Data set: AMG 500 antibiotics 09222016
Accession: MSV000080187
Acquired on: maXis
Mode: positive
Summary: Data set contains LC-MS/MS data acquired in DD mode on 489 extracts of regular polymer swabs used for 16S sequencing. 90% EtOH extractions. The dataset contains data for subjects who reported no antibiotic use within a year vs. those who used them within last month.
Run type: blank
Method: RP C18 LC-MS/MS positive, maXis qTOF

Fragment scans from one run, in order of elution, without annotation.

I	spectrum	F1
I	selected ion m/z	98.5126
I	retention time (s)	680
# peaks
78.0018 : 2
86.0070 : 3
87.0045 : 48
88.0045 : 3
90.9460 : 3
95.0110 : 2
96.0099 : 100
97.0120 : 12

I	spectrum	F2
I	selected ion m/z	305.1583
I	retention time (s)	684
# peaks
89.0595 : 8
120.9825 : 6
128.0641 : 6
178.9187 : 8
184.9531 : 6
199.9729 : 5
212.9512 : 6
213.9042 : 7
245.9780 : 8
256.8934 : 6
262.1238 : 9
263.0577 : 7
263.9061 : 11
264.0086 : 12
281.0254 : 5
303.1442 : 12
305.1592 : 100

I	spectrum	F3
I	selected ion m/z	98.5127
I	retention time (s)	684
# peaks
86.9540 : 10
87.0044 : 100
87.0535 : 5
88.9521 : 6
96.0106 : 100
96.8557 : 2

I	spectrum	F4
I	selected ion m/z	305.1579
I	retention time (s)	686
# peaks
115.0782 : 13
140.9658 : 7
145.0493 : 11
170.9986 : 11
199.1668 : 6
203.0636 : 12
203.0899 : 11
212.9543 : 11
227.8896 : 11
235.9608 : 11
283.0348 : 4
302.9898 : 4
303.1382 : 33
303.1882 : 10
303.2321 : 15
303.2604 : 13
305.1571 : 100

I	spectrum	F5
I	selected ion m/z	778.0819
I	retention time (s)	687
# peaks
196.0166 : 5
196.0575 : 5
243.9438 : 24
256.9577 : 5
285.1999 : 8
297.9339 : 6
317.9382 : 8
327.9429 : 6
328.0197 : 7
383.0017 : 7
403.8509 : 5
449.9552 : 7
450.9389 : 5
455.9322 : 6
541.9575 : 6
580.0071 : 10
581.9844 : 8
693.9880 : 100
695.0040 : 17
735.8945 : 5
736.0328 : 34
737.0504 : 5

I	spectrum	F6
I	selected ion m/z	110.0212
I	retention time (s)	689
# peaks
78.0007 : 30
87.0049 : 91
87.0762 : 14
90.9062 : 23
95.0122 : 11
96.0091 : 100
97.0121 : 29
99.0139 : 22

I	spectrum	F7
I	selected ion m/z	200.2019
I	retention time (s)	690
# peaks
85.0686 : 12
94.0681 : 7
114.9718 : 13
125.0039 : 8
128.9503 : 38
146.9605 : 25
148.9763 : 13
153.9565 : 10
154.1039 : 14
155.9792 : 15
163.1432 : 8
164.1530 : 7
165.0898 : 8
168.0622 : 9
174.9767 : 9
175.1885 : 6
176.9713 : 65
183.1404 : 16
200.2031 : 100

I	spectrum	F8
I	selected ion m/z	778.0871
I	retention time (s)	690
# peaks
177.1138 : 6
182.9720 : 5
187.1021 : 6
232.9798 : 7
244.9265 : 19
245.9409 : 10
246.9205 : 5
267.0092 : 5
282.0512 : 7
283.9897 : 7
287.9511 : 7
360.1077 : 7
395.2077 : 6
429.9520 : 5
460.0052 : 6
521.9631 : 9
522.9614 : 5
541.9633 : 7
561.9727 : 14
579.9982 : 10
693.9908 : 100
736.0414 : 21

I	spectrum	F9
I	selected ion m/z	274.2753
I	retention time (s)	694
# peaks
135.1046 : 6
159.0843 : 3
230.2450 : 5
237.1854 : 7
256.2617 : 14
274.2717 : 100

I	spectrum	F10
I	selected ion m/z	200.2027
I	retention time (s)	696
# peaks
83.0513 : 8
88.0757 : 9
99.0430 : 7
114.9706 : 10
117.9303 : 8
147.1165 : 7
154.9694 : 5
155.0683 : 4
158.9579 : 9
159.9707 : 9
164.9710 : 8
171.0906 : 8
175.9839 : 12
200.2009 : 100

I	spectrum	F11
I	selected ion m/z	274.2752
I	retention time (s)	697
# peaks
81.0703 : 7
82.9438 : 7
88.0765 : 5
102.0904 : 8
131.9299 : 4
205.0621 : 8
207.1072 : 6
219.8741 : 3
224.8823 : 7
228.1850 : 7
234.0231 : 8
253.0115 : 5
256.2598 : 11
267.8822 : 5
274.2760 : 100

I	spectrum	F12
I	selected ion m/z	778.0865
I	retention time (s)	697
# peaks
146.9145 : 5
161.0966 : 5
187.1038 : 11
206.8792 : 5
235.9768 : 5
240.9771 : 5
243.9458 : 22
245.0083 : 7
246.9175 : 6
248.9189 : 7
292.2237 : 7
315.9457 : 7
373.7648 : 8
429.9485 : 6
449.9618 : 17
495.3715 : 7
561.9911 : 7
579.9866 : 6
693.9952 : 100
695.0043 : 5
736.0325 : 43
778.0914 : 9

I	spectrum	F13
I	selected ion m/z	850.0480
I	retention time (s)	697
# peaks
185.9499 : 2
212.9132 : 3
234.9668 : 2
243.9397 : 5
245.9371 : 7
246.9227 : 6
247.9355 : 2
248.9154 : 2
391.9305 : 2
431.9490 : 2
543.9699 : 4
563.9731 : 5
655.9772 : 7
675.9786 : 12
808.0002 : 100
809.0061 : 14
850.0493 : 11

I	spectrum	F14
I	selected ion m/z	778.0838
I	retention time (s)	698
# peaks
117.0944 : 6
154.9947 : 10
175.9878 : 11
177.9412 : 8
204.0230 : 7
214.9564 : 7
234.9672 : 10
243.9396 : 12
289.9686 : 6
292.2188 : 6
317.9523 : 8
412.9405 : 10
429.9421 : 6
541.9598 : 9
561.9882 : 8
659.3320 : 6
693.9915 : 100
694.9839 : 7
695.0214 : 8
695.9959 : 6
736.0347 : 27
778.0771 : 11

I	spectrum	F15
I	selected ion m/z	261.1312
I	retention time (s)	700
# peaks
87.0497 : 5
156.9607 : 3
187.0621 : 4
188.9237 : 2
190.8588 : 2
215.1279 : 4
218.1065 : 2
245.2072 : 3
259.1158 : 2
261.1303 : 100

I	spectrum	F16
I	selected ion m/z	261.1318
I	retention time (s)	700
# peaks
166.0892 : 3
177.0717 : 4
225.8896 : 3
233.9271 : 4
236.8761 : 4
239.8896 : 4
259.1144 : 11
259.2522 : 4
261.1305 : 100

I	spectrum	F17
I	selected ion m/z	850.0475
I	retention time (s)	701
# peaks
185.9517 : 4
232.9226 : 2
234.9668 : 2
243.9408 : 2
245.9363 : 8
246.9201 : 4
248.9211 : 2
299.9321 : 3
319.9336 : 2
359.9454 : 2
451.9501 : 3
543.9634 : 2
563.9609 : 3
655.9710 : 3
675.9810 : 11
693.9932 : 2
695.9902 : 3
807.9996 : 100
809.0014 : 17
810.0082 : 5
850.0546 : 12

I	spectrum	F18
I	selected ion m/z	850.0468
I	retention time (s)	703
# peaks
175.9891 : 5
227.9277 : 3
232.9202 : 2
236.9632 : 2
243.9435 : 4
245.9386 : 15
246.9227 : 6
247.9329 : 3
248.9167 : 5
299.9283 : 3
319.9303 : 2
431.9446 : 3
451.9514 : 5
543.9626 : 3
563.9642 : 4
675.9858 : 14
693.9844 : 3
695.9811 : 3
808.0013 : 100
809.0050 : 18
810.0043 : 4
850.0527 : 5

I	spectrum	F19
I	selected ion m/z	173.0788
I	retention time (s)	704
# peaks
114.0905 : 9
130.0614 : 5
131.9315 : 10
137.0670 : 12
173.0785 : 100

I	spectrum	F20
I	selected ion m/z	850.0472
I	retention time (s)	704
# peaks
182.9695 : 2
243.9426 : 2
245.9373 : 10
246.9223 : 2
247.9298 : 2
248.9195 : 2
319.9352 : 2
655.9747 : 2
675.9812 : 6
694.0043 : 2
808.0007 : 100
809.0060 : 14
810.0126 : 3
850.0461 : 12

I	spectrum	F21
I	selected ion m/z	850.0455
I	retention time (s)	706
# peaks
245.9368 : 8
246.9206 : 4
247.9333 : 4
317.9422 : 2
319.9330 : 2
339.9418 : 2
431.9475 : 2
563.9678 : 3
675.9792 : 7
808.0012 : 100
809.0046 : 11
850.0479 : 11

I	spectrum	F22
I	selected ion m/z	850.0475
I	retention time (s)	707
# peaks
175.9877 : 3
182.9688 : 3
227.9277 : 2
236.9609 : 3
243.9428 : 3
245.9358 : 8
246.9215 : 4
247.9333 : 2
248.9175 : 3
254.9736 : 3
359.9482 : 2
543.9598 : 4
563.9615 : 3
655.9738 : 3
675.9781 : 11
695.9802 : 3
808.0002 : 100
809.0020 : 17
850.0456 : 10

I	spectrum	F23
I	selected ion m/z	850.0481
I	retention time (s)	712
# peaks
236.9618 : 2
243.9375 : 2
245.9369 : 6
246.9200 : 2
299.9307 : 3
451.9525 : 2
543.9755 : 2
563.9664 : 4
655.9691 : 2
675.9791 : 8
676.9803 : 3
695.9899 : 3
807.9993 : 100
809.0011 : 14
850.0486 : 11

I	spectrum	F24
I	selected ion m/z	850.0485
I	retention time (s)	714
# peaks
212.9182 : 5
243.9417 : 2
245.9376 : 11
246.9196 : 4
247.9355 : 4
248.9210 : 2
299.9274 : 2
319.9319 : 3
359.9459 : 2
543.9587 : 3
563.9660 : 5
655.9714 : 3
675.9857 : 8
807.9991 : 100
809.0042 : 18
850.0501 : 11

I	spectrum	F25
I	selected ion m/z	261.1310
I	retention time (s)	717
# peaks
85.0652 : 4
147.1254 : 7
213.8986 : 5
238.8924 : 5
259.1084 : 9
261.1303 : 100

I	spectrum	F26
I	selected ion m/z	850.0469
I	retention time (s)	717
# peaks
175.9877 : 3
243.9420 : 2
245.9372 : 8
246.9208 : 6
247.9313 : 3
248.9168 : 3
263.9476 : 2
299.9282 : 4
319.9342 : 4
543.9579 : 3
563.9660 : 3
635.9744 : 2
675.9797 : 12
693.9958 : 3
695.9857 : 2
808.0009 : 100
809.0073 : 16
850.0483 : 11

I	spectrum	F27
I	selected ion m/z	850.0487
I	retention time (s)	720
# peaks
175.9879 : 2
243.9411 : 3
245.9378 : 12
246.9239 : 3
563.9672 : 3
675.9767 : 6
808.0013 : 100
809.0033 : 11
809.9998 : 3
850.0444 : 9

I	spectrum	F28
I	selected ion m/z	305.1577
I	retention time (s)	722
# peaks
91.0537 : 15
138.0842 : 13
150.9461 : 12
155.0577 : 13
190.9161 : 12
199.9227 : 12
241.1576 : 4
245.1415 : 11
296.8477 : 4
303.1378 : 26
305.1558 : 100

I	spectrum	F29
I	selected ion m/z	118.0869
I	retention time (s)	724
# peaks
90.0904 : 16
118.0880 : 100

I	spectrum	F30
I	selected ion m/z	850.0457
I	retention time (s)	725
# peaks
175.1359 : 2
175.9871 : 4
212.9151 : 4
243.9406 : 4
245.9377 : 8
246.9211 : 3
247.9325 : 3
248.9203 : 3
299.9272 : 4
319.9321 : 2
359.9486 : 2
431.9453 : 2
543.9572 : 4
563.9705 : 4
655.9809 : 2
675.9800 : 10
676.9781 : 2
693.9856 : 3
807.9997 : 100
808.9988 : 19
810.0064 : 3
850.0471 : 12

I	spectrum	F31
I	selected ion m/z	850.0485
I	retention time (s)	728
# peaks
175.9881 : 3
182.9699 : 3
183.9533 : 2
185.9496 : 3
212.9164 : 3
236.9626 : 3
243.9490 : 4
245.9368 : 12
246.9204 : 7
247.9326 : 4
254.9732 : 3
299.9278 : 4
319.9332 : 5
339.9415 : 5
359.9412 : 3
543.9611 : 4
563.9661 : 5
675.9783 : 13
693.9893 : 3
808.0005 : 100
809.0052 : 16
850.0468 : 14

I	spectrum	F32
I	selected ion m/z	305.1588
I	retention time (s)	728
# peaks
121.1003 : 13
145.0518 : 21
199.1678 : 30
224.1055 : 13
229.1824 : 11
257.2682 : 9
303.1426 : 26
305.1554 : 100

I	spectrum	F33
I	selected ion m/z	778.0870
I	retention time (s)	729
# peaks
87.0471 : 5
184.0737 : 5
187.1075 : 6
214.2001 : 4
225.9349 : 4
241.9485 : 4
243.9394 : 6
248.9156 : 4
297.9325 : 3
409.9465 : 4
420.0008 : 3
449.9028 : 4
449.9633 : 7
541.9556 : 5
561.9601 : 6
562.9721 : 4
693.9891 : 100
694.9872 : 19
695.9908 : 6
736.0343 : 41
737.0466 : 6
776.5814 : 3

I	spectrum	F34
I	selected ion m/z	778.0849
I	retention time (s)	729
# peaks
107.0848 : 3
135.0128 : 4
173.0207 : 3
175.1383 : 9
184.0711 : 5
186.1213 : 4
241.9420 : 4
243.9413 : 13
258.1511 : 7
264.8667 : 4
363.2102 : 4
422.0180 : 4
449.9531 : 7
467.3553 : 4
561.9720 : 7
581.9778 : 5
693.9922 : 100
694.9988 : 13
695.0653 : 3
736.0429 : 41
737.0452 : 10
764.4670 : 5

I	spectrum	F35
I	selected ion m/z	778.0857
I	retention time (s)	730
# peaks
86.0988 : 8
89.0626 : 4
140.9626 : 4
173.9877 : 5
243.9432 : 13
248.1447 : 4
297.9311 : 4
317.9440 : 6
337.9507 : 4
461.9806 : 4
465.2708 : 4
500.9959 : 5
523.3725 : 5
561.9664 : 10
579.9810 : 6
581.9711 : 5
689.5835 : 4
693.9922 : 100
694.9853 : 15
736.0295 : 8
737.0484 : 5
778.0909 : 6

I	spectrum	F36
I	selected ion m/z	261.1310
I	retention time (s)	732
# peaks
80.9489 : 6
249.9053 : 7
259.1145 : 11
261.1311 : 100

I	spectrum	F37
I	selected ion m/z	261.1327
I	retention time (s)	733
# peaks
214.0260 : 5
254.9545 : 5
259.1214 : 11
261.1313 : 100

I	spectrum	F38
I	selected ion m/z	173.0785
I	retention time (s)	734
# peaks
108.9103 : 4
128.9718 : 6
130.9713 : 7
145.0076 : 7
150.0173 : 16
155.0647 : 7
173.0788 : 100

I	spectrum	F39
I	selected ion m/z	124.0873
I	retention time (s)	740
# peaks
90.9489 : 7
107.0591 : 10
108.0549 : 8
113.9602 : 7
124.0884 : 100

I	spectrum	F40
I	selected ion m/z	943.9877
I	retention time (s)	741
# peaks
91.0546 : 11
120.0787 : 13
125.0047 : 13
165.0137 : 14
166.9380 : 11
184.8918 : 31
225.1191 : 14
226.8817 : 11
315.1873 : 8
374.7748 : 8
412.4215 : 16
420.7934 : 10
425.2415 : 11
486.7761 : 7
505.0286 : 7
615.1382 : 8
674.8379 : 10
791.4662 : 12
817.6033 : 7
852.6204 : 7
896.6459 : 7
943.9899 : 100

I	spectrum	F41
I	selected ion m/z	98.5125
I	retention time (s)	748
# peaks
87.0025 : 14
96.0090 : 100
96.2106 : 8
98.5136 : 41

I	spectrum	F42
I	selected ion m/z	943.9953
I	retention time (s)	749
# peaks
80.9514 : 11
163.9058 : 7
164.9169 : 25
184.8876 : 11
337.1006 : 8
383.8282 : 11
510.7970 : 4
528.8216 : 7
602.6910 : 8
641.7595 : 6
673.6229 : 5
690.6771 : 5
699.4691 : 13
700.7704 : 8
707.2521 : 6
732.6783 : 5
771.0328 : 6
771.3795 : 5
788.8972 : 7
824.0157 : 9
843.5013 : 6
943.9951 : 100

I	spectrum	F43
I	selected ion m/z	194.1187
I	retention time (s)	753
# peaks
89.0584 : 48
107.0514 : 13
108.0537 : 7
135.0440 : 42
142.9702 : 4
144.1041 : 9
146.9580 : 8
149.0106 : 7
194.1196 : 100

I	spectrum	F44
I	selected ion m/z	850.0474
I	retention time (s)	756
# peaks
150.9890 : 3
153.0055 : 3
175.9887 : 3
187.9473 : 3
212.9183 : 3
227.9279 : 3
243.9487 : 5
245.9354 : 11
246.9238 : 9
247.9315 : 4
248.9140 : 5
254.9633 : 2
299.9296 : 5
451.9555 : 2
563.9672 : 5
655.9841 : 3
675.9848 : 16
676.9835 : 2
693.9971 : 3
808.0015 : 100
809.0044 : 14
850.0442 : 17

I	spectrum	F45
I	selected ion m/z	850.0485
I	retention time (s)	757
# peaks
182.9749 : 2
183.9568 : 3
234.9667 : 3
243.9415 : 4
245.9366 : 8
246.9185 : 4
247.9330 : 2
248.9159 : 7
250.9122 : 2
337.9431 : 3
339.9451 : 2
431.9495 : 2
523.9409 : 2
543.9638 : 4
563.9653 : 3
583.9665 : 3
675.9757 : 8
807.9999 : 100
808.9998 : 12
810.0347 : 2
850.0430 : 13

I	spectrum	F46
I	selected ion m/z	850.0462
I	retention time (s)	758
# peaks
175.9902 : 3
232.9221 : 4
233.9789 : 2
243.9419 : 4
244.9266 : 3
245.9372 : 13
246.9239 : 6
247.9302 : 2
248.9101 : 3
264.9396 : 3
319.9332 : 9
320.9228 : 3
321.9284 : 2
339.9347 : 4
359.9571 : 2
471.9579 : 3
563.9646 : 3
675.9754 : 14
807.9992 : 100
809.0025 : 16
809.9910 : 3
850.0483 : 19

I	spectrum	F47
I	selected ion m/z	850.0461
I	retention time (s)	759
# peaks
185.9510 : 2
212.9182 : 4
225.9328 : 3
245.9415 : 5
246.9200 : 3
248.9168 : 2
299.9262 : 2
319.9335 : 3
431.9463 : 2
655.9603 : 3
675.9776 : 9
807.9988 : 100
809.0013 : 12
809.9999 : 3
850.0475 : 11

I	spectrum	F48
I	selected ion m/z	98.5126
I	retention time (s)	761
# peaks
86.0062 : 3
87.0044 : 90
87.0279 : 2
90.9481 : 7
96.0092 : 100
97.0083 : 4

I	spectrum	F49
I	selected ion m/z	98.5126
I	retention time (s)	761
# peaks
83.0859 : 4
87.0046 : 100
88.9361 : 5
90.9497 : 5
95.0175 : 5
96.0097 : 93
96.0798 : 2
97.0114 : 8

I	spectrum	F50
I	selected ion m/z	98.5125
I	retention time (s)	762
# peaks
84.9486 : 2
86.9521 : 4
87.0048 : 100
87.0456 : 2
90.9462 : 4
96.0100 : 95

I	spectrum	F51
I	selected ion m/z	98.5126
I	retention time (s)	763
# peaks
78.0024 : 3
83.0849 : 2
86.0045 : 3
87.0049 : 99
88.9480 : 2
90.9465 : 4
95.0119 : 15
96.0097 : 100

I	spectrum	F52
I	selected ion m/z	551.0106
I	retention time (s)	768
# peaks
95.0112 : 35
115.9618 : 78
117.9601 : 23
133.9715 : 100
135.9719 : 12
151.9810 : 44
247.9320 : 20
319.9322 : 18
424.9872 : 13
471.9901 : 13
480.9960 : 37
481.4851 : 12
481.9915 : 13
497.4769 : 20
526.9935 : 40
527.9907 : 81
528.4999 : 16
528.9944 : 33
536.9980 : 98
537.5042 : 19
537.9965 : 36
538.9990 : 13

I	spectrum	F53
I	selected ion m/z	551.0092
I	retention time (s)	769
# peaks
95.0114 : 55
115.9627 : 90
117.9595 : 22
133.9721 : 100
135.9729 : 29
151.9823 : 58
153.9837 : 30
229.9207 : 18
246.9193 : 37
247.9351 : 63
250.9120 : 23
321.9332 : 30
471.9832 : 32
480.9944 : 38
526.9963 : 33
527.4926 : 20
527.9930 : 60
528.4984 : 20
528.9793 : 18
536.9979 : 95
537.9981 : 47
539.4948 : 20

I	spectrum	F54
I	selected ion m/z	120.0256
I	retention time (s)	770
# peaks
77.9213 : 42
78.9301 : 92
78.9841 : 52
85.0057 : 63
85.9122 : 40
85.9432 : 48
88.9523 : 40
95.9419 : 40
96.9413 : 21
97.0100 : 100
97.8636 : 29
97.9522 : 35
98.0079 : 50
99.9589 : 74
108.9609 : 55
112.9700 : 40
114.9563 : 65
116.9739 : 44
117.0259 : 79

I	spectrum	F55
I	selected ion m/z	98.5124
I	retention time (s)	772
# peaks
74.9388 : 2
77.9992 : 3
85.9849 : 2
86.9481 : 2
87.0045 : 96
87.9892 : 3
88.0044 : 14
88.0232 : 4
90.9477 : 5
92.9493 : 2
96.0103 : 100
97.0103 : 74

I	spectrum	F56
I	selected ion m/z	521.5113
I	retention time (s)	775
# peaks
227.9255 : 7
245.9424 : 8
247.9307 : 36
250.9111 : 8
265.9441 : 11
395.4823 : 24
406.7860 : 7
431.9461 : 11
433.9445 : 7
442.4896 : 11
444.7008 : 6
451.4911 : 61
451.9480 : 6
451.9934 : 7
455.2414 : 8
458.9424 : 6
488.4907 : 6
498.4961 : 61
499.0100 : 16
507.4988 : 100
508.0009 : 10
508.5000 : 6

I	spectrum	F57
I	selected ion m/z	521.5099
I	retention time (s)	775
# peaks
95.0089 : 8
245.9360 : 11
246.9193 : 7
247.9354 : 23
250.9150 : 10
321.9288 : 9
339.9431 : 7
341.2446 : 10
386.3610 : 8
395.4829 : 18
404.4864 : 11
425.9891 : 7
442.4890 : 20
451.4913 : 82
451.9931 : 17
463.0030 : 10
498.4930 : 56
498.9995 : 24
500.4971 : 8
507.4967 : 100
507.9939 : 14
517.0135 : 10

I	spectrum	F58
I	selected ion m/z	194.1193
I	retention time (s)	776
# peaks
76.9720 : 9
89.0584 : 11
94.9748 : 11
99.9881 : 24
113.9418 : 9
133.0858 : 16
135.0441 : 15
136.0054 : 11
137.9659 : 12
153.9432 : 9
155.9844 : 19
164.9671 : 7
167.0195 : 6
169.9081 : 9
176.9639 : 11
181.9192 : 10
187.8251 : 6
188.9568 : 9
190.9841 : 9
194.1168 : 100

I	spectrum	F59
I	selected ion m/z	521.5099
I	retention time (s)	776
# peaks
175.9885 : 12
185.9518 : 19
214.9195 : 9
229.9202 : 13
247.9317 : 34
265.9373 : 11
292.8408 : 8
395.4839 : 22
423.4738 : 8
433.9573 : 8
442.4857 : 21
442.7575 : 8
442.9842 : 17
451.4933 : 58
451.9730 : 10
453.9449 : 16
460.4995 : 13
463.0026 : 8
498.4510 : 10
498.4956 : 88
499.0018 : 19
507.4991 : 100

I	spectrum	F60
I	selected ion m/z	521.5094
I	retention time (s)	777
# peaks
185.0066 : 10
185.9478 : 14
212.9152 : 16
246.9214 : 28
247.9354 : 24
256.9597 : 24
277.9278 : 12
321.9305 : 25
342.9240 : 13
351.9492 : 10
395.4829 : 35
442.4860 : 36
443.0010 : 14
451.4916 : 100
460.4974 : 16
476.2662 : 11
498.4941 : 68
498.9933 : 25
507.4971 : 83
507.7327 : 11
507.9994 : 23
510.0132 : 12
